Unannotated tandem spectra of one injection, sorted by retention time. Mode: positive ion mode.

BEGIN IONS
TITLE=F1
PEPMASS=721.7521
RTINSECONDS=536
59.0615 24
88.1120 258
184.0736 19
339.2846 26
340.2922 30
397.2734 114
422.3662 34
606.5527 86
616.6515 23
634.6439 119
686.6120 144
686.6707 25
704.6466 42
721.7513 999
END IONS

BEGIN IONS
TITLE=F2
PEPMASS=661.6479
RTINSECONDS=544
301.1390 72
346.3361 67
360.3514 69
626.6135 999
643.6089 76
END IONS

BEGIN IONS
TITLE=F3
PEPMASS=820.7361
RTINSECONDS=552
256.2630 14
473.3299 16
635.5927 17
680.6193 75
700.5773 17
733.5607 18
743.6180 35
760.5950 125
771.6608 18
785.6524 15
785.6859 14
803.6747 25
803.7669 16
820.7366 999
END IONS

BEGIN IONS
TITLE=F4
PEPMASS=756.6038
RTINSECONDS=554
337.2412 191
397.2903 20
696.5826 349
756.6075 999
END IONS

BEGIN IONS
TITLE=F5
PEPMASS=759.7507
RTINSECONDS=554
102.0901 413
102.1285 531
184.0722 423
337.2394 347
338.2530 72
360.3498 76
605.5569 104
640.6295 999
658.6288 67
658.6658 120
696.5931 209
699.5595 90
699.5848 166
741.7147 96
END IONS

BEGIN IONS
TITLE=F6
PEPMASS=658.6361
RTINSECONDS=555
360.3512 149
640.6284 999
END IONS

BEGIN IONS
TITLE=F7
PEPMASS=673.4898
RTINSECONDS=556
358.3399 146
533.4992 48
575.5020 48
638.6149 999
639.6274 57
655.6010 40
673.4850 248
END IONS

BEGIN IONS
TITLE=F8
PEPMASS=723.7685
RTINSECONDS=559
88.1126 267
495.2686 31
551.3294 37
603.5358 50
607.3905 59
608.5613 49
625.5196 114
636.6638 115
663.4534 228
688.6302 255
706.4966 47
706.6680 31
706.7008 48
723.7700 999
END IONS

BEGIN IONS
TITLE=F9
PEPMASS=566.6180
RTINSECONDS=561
139.1481 16
153.1621 14
311.2983 14
531.5475 89
549.3354 19
549.4019 14
549.5699 340
566.6208 999
END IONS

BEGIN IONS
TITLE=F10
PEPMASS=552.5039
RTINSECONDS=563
95.0863 17
264.2708 99
274.1580 18
325.3163 18
476.2049 16
476.2330 56
494.2219 32
494.2498 15
499.5308 38
516.5070 15
517.5327 109
534.5154 119
535.5458 337
552.5084 999
END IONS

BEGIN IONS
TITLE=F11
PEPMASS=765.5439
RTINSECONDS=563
102.1282 126
579.5287 138
580.5363 999
730.7228 60
END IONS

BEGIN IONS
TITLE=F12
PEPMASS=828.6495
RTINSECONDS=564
149.1338 240
197.0809 193
509.4504 418
523.4657 244
629.5320 156
629.5751 173
643.5688 374
655.5662 193
741.4692 999
741.5004 308
768.4473 182
810.8047 149
811.6021 187
811.6246 597
END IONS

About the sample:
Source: Mus musculus
Study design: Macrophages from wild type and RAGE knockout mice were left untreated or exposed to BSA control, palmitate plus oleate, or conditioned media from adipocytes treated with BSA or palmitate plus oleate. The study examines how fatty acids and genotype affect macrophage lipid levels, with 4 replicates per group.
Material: macrophages
Treatment: adipocyte conditioned medium, BSA
Genotype: RAGE knockout
Method: QTOF positive mode
Study: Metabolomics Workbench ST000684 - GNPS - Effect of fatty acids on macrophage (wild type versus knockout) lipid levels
